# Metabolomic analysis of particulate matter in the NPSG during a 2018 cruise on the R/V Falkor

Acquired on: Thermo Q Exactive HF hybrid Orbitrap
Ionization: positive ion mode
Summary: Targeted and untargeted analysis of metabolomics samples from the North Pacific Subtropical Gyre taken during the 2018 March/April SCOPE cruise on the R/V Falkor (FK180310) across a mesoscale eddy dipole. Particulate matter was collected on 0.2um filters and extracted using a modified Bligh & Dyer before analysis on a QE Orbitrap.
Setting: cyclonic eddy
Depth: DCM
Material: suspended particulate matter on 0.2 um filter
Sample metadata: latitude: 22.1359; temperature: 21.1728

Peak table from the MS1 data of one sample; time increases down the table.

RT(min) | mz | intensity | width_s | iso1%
14.56 | 240.998 | 3.3e4 | 6 | -
14.56 | 203.092 | 3.2e4 | 7 | -
14.59 | 139.087 | 3.5e4 | 51 | -
14.61 | 64.017 | 2.0e5 | 4 | -
14.61 | 126.103 | 8.7e4 | 7 | -
14.61 | 102.128 | 4.0e4 | 41 | -
14.61 | 90.526 | 3.9e4 | 20 | -
14.62 | 352.233 | 5.4e4 | 171 | -
14.62 | 341.104 | 4.3e4 | 300 | -
14.62 | 117.103 | 3.7e4 | 13 | -
14.62 | 196.097 | 3.5e4 | 30 | -
14.62 | 410.239 | 3.3e4 | 8 | -
14.64 | 269.035 | 1.8e5 | 281 | -
14.64 | 264.181 | 3.7e4 | 53 | -
14.64 | 337.205 | 3.3e4 | 25 | -
14.64 | 158.165 | 3.3e4 | 11 | -
14.64 | 142.002 | 3.1e4 | 16 | -
14.65 | 95.050 | 9.4e4 | 29 | -
14.65 | 165.064 | 5.2e4 | 65 | -
14.65 | 364.197 | 5.2e4 | 206 | -
14.65 | 327.180 | 3.6e4 | 19 | -
14.65 | 408.260 | 3.5e4 | 61 | -
14.67 | 152.036 | 3.3e4 | 20 | -
14.67 | 295.191 | 3.1e4 | 19 | -
14.68 | 130.159 | 5.3e4 | 225 | -
14.68 | 331.175 | 3.6e4 | 10 | -
14.68 | 284.988 | 3.4e4 | 19 | -
14.70 | 350.218 | 9.1e4 | 223 | -
14.70 | 105.954 | 4.6e4 | 27 | -
14.70 | 231.123 | 4.1e4 | 57 | -
14.70 | 196.133 | 3.9e4 | 33 | -
14.70 | 366.213 | 3.7e4 | 40 | -
14.70 | 152.082 | 3.7e4 | 16 | -
14.70 | 142.123 | 3.3e4 | 9 | -
14.70 | 227.092 | 3.2e4 | 5 | -
14.70 | 156.983 | 3.1e4 | 16 | -
14.72 | 203.092 | 4.4e4 | 83 | -
14.72 | 222.149 | 3.6e4 | 35 | -
14.73 | 224.128 | 3.2e4 | 14 | -
14.75 | 94.546 | 1.9e5 | 22 | -
14.75 | 318.155 | 3.5e4 | 9 | -
14.75 | 236.150 | 3.5e4 | 11 | -
14.75 | 122.105 | 3.3e4 | 16 | -
14.76 | 83.086 | 3.8e4 | 20 | -
14.78 | 198.149 | 3.7e4 | 57 | -
14.78 | 390.249 | 3.5e4 | 6 | -
14.78 | 99.532 | 3.1e4 | 8 | -
14.78 | 450.270 | 3.0e4 | 9 | -
14.79 | 348.238 | 3.7e4 | 9 | -
14.79 | 191.107 | 3.7e4 | 53 | -
14.79 | 418.244 | 3.5e4 | 27 | -
14.79 | 284.295 | 3.5e4 | 30 | -
14.79 | 110.105 | 3.1e4 | 27 | -
14.81 | 260.186 | 3.4e4 | 10 | -
14.83 | 142.939 | 2.9e5 | 4 | -
14.83 | 222.911 | 1.2e5 | 5 | -
14.83 | 112.087 | 4.8e4 | 7 | -
14.84 | 316.212 | 5.3e4 | 203 | -
14.84 | 207.138 | 4.1e4 | 40 | -
14.86 | 282.970 | 9.9e4 | 103 | -
14.86 | 382.244 | 4.6e4 | 229 | -
14.86 | 308.207 | 4.1e4 | 26 | -
14.86 | 187.144 | 4.0e4 | 57 | -
14.86 | 330.191 | 3.6e4 | 8 | -
14.86 | 279.159 | 3.5e4 | 5 | -
14.86 | 384.935 | 3.3e4 | 8 | -
14.86 | 340.960 | 3.3e4 | 22 | -
14.87 | 374.218 | 4.1e4 | 109 | -
14.89 | 95.050 | 8.0e4 | 35 | -
14.89 | 257.921 | 3.7e4 | 15 | -
14.89 | 273.170 | 3.4e4 | 14 | -
14.91 | 83.086 | 3.6e4 | 19 | -
14.94 | 223.987 | 3.7e4 | 14 | -
14.95 | 287.149 | 3.1e4 | 8 | -
14.97 | 360.202 | 4.0e4 | 7 | -
14.97 | 232.191 | 3.8e4 | 23 | -
14.97 | 322.947 | 3.7e4 | 9 | -
14.97 | 216.123 | 3.6e4 | 4 | -
14.97 | 175.112 | 3.6e4 | 35 | -
14.98 | 275.149 | 3.1e4 | 6 | -
15.00 | 253.180 | 3.7e4 | 63 | -
15.01 | 338.218 | 4.5e4 | 50 | -
15.01 | 251.128 | 4.4e4 | 212 | -
15.01 | 251.164 | 4.1e4 | 24 | -
15.01 | 128.107 | 3.7e4 | 9 | -
15.01 | 278.212 | 3.5e4 | 12 | -
15.01 | 88.040 | 3.3e4 | 9 | -
15.03 | 160.097 | 3.5e4 | 22 | -
15.03 | 71.050 | 3.3e4 | 7 | -
15.06 | 85.077 | 3.1e5 | 4 | -
15.06 | 101.071 | 3.1e5 | 4 | -
15.06 | 137.984 | 3.0e5 | 4 | -
15.06 | 272.970 | 2.8e5 | 4 | -
15.06 | 222.911 | 2.5e5 | 6 | -
15.06 | 223.945 | 2.2e5 | 4 | -
15.06 | 127.087 | 2.0e5 | 4 | -
15.06 | 115.087 | 1.9e5 | 4 | -
15.06 | 140.082 | 1.7e5 | 4 | -
15.06 | 113.071 | 1.7e5 | 4 | -
15.06 | 163.033 | 1.7e5 | 4 | -
